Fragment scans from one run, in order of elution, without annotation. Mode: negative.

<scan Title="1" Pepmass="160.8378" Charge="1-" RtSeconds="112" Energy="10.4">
<m_z>160.8339 119.0126 116.8797</m_z>
<y>100 29 16</y>
</scan>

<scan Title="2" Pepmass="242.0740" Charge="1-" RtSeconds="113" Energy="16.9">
<m_z>168.0388 152.9915 169.0425 163.0727 164.0725 159.0888 148.0367 148.0483 170.9905 151.0453</m_z>
<y>100 32 21 15 13 12 9 8 7 7</y>
</scan>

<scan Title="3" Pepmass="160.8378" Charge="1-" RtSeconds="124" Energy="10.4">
<m_z>160.8368 101.9677</m_z>
<y>100 2</y>
</scan>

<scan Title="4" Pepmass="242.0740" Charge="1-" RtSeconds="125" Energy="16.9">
<m_z>168.0377 242.0747 154.9700 148.0496 168.0158 152.9908 167.9891 222.9922 129.8745 163.0591</m_z>
<y>100 71 21 21 21 18 16 16 14 13</y>
</scan>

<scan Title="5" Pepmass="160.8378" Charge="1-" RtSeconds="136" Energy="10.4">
<m_z>160.8373 142.9827</m_z>
<y>100 15</y>
</scan>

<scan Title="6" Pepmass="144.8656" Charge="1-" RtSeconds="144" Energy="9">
<m_z>144.8642 144.8457</m_z>
<y>100 31</y>
</scan>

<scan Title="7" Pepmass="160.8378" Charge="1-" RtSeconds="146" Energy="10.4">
<m_z>160.8386 160.8108</m_z>
<y>100 29</y>
</scan>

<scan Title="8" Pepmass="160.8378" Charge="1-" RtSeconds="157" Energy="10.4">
<m_z>160.8347 140.9915 116.9107 118.0164 117.0418 140.9167</m_z>
<y>100 29 23 16 10 3</y>
</scan>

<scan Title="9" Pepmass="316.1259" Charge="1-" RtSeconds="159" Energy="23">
<m_z>107.9945 288.0928 108.9994 179.0839 288.0730 178.0847 206.1040 182.9787 144.8680 108.9856</m_z>
<y>100 21 16 16 14 14 12 11 11 11</y>
</scan>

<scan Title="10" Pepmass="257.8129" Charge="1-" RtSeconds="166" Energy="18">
<m_z>203.8263 221.8369 219.8399 201.8287 205.8171 221.8035 223.8343 201.8020 186.8694 168.8609</m_z>
<y>100 77 32 24 15 12 12 10 9 8</y>
</scan>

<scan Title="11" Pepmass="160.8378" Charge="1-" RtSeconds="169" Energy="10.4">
<m_z>160.8378 120.9347 120.9959 125.8664</m_z>
<y>100 19 9 5</y>
</scan>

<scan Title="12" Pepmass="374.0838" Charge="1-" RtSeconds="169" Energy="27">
<m_z>107.9952 316.1241 288.0925 178.0837 109.0031 317.1240 177.0731 229.0268 178.0646 137.0501</m_z>
<y>100 63 36 23 13 11 10 7 7 6</y>
</scan>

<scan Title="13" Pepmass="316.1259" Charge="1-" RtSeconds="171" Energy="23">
<m_z>107.9949 316.1256 288.0952 178.0838 109.0031 134.0010 136.0094 177.0764 120.0180 180.0631</m_z>
<y>100 24 22 19 14 8 6 5 5 5</y>
</scan>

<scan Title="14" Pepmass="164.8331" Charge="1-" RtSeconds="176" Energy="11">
<m_z>164.8303 120.9289 121.0266 132.8594 159.1235 137.8712 120.8914</m_z>
<y>100 25 23 19 15 4 3</y>
</scan>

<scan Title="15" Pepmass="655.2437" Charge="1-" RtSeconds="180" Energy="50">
<m_z>316.1245 107.9945 288.0957 178.0840 317.1295 206.1147 109.0024 177.0566 289.0972 257.0503</m_z>
<y>100 78 48 22 17 12 11 8 8 7</y>
</scan>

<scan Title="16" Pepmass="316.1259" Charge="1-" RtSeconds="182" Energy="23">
<m_z>107.9944 288.0954 316.1236 178.0796 288.0758 289.1002 108.9998 206.1113 177.0767 108.0183</m_z>
<y>100 36 19 18 13 10 10 5 5 5</y>
</scan>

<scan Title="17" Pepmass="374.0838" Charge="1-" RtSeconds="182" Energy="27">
<m_z>107.9942 316.1245 288.0933 178.0812 317.1227 289.1010 109.0028 206.1087 108.9818 316.0626</m_z>
<y>100 55 29 16 11 11 9 9 8 6</y>
</scan>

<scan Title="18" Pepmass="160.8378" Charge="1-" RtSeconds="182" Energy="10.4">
<m_z>142.9924 129.8616</m_z>
<y>100 99</y>
</scan>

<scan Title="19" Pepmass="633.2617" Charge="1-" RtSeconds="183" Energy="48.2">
<m_z>107.9945 316.1236 288.0957 317.1293 178.0815 108.9999 206.1148 288.0571 229.0182 289.0982</m_z>
<y>100 64 47 16 12 12 9 8 7 6</y>
</scan>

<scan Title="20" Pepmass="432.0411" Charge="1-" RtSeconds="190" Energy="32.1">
<m_z>316.1262 107.9942 288.0951 317.1307 316.0788 108.9950 302.9417 304.9235 160.9467 310.0640</m_z>
<y>100 53 32 23 12 10 9 7 6 6</y>
</scan>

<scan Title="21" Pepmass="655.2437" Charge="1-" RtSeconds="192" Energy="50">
<m_z>107.9943 316.1258 288.0928 178.0831 317.1280 178.0625 109.0033 316.0663 257.0534 289.0753</m_z>
<y>100 92 41 20 18 12 10 9 8 6</y>
</scan>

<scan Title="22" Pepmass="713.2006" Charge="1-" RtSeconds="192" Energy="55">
<m_z>316.1247 107.9948 317.1295 288.0940 288.0646 206.1139 178.0821 178.0636 177.0754 289.0717</m_z>
<y>100 69 18 14 9 8 7 6 5 5</y>
</scan>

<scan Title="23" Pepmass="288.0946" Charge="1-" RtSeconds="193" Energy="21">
<m_z>288.0973 178.0846 228.9850 206.1183 200.9799 204.0298 132.9819 248.9902 230.0305 135.0031</m_z>
<y>100 64 47 46 40 32 31 30 28 27</y>
</scan>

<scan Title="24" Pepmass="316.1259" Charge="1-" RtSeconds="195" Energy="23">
<m_z>107.9954 316.1269 178.0824 288.0919 178.0620 177.0778 109.0031 289.0956 121.0266 206.0698</m_z>
<y>100 26 19 16 14 11 9 5 5 3</y>
</scan>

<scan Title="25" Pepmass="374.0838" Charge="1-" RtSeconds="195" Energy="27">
<m_z>107.9945 316.1247 288.0941 317.1302 316.0812 288.0480 109.0028 178.0835 289.1000 178.0643</m_z>
<y>100 64 47 19 18 11 11 9 8 8</y>
</scan>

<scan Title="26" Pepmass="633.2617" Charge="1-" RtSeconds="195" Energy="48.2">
<m_z>107.9946 316.1245 288.0958 317.1284 178.0810 229.0231 289.0997 206.1125 177.0757 317.0754</m_z>
<y>100 56 35 9 7 7 7 5 5 4</y>
</scan>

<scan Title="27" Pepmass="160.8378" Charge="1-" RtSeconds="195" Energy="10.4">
<m_z>160.8389 118.0237 129.8575 124.8875 135.0356</m_z>
<y>100 19 14 12 12</y>
</scan>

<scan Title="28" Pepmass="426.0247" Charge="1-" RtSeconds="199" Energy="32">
<m_z>188.8542 190.8518 304.9588 284.9333 184.9232 258.9192 172.8600 260.9160 303.9534 182.9228</m_z>
<y>100 42 36 31 30 28 27 26 25 21</y>
</scan>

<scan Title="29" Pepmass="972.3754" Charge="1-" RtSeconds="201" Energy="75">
<m_z>107.9944 316.1252 288.0949 317.1281 257.0534 206.1146 178.0838 289.0996 229.0211 177.0718</m_z>
<y>100 97 44 16 11 10 9 8 8 6</y>
</scan>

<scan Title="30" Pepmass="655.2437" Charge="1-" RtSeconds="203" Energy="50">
<m_z>107.9950 316.1251 288.0929 178.0813 317.1249 109.0012 206.1145 229.0209 317.0810 289.0964</m_z>
<y>100 90 43 25 15 15 11 8 8 7</y>
</scan>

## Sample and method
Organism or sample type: Homo sapiens
Instrument: Agilent 6550 QTOF
Study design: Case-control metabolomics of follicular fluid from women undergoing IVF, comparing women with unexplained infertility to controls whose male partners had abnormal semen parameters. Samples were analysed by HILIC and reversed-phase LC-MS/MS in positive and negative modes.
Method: RPLC negative mode
Clinical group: unexplained infertility
Material: follicular fluid
Run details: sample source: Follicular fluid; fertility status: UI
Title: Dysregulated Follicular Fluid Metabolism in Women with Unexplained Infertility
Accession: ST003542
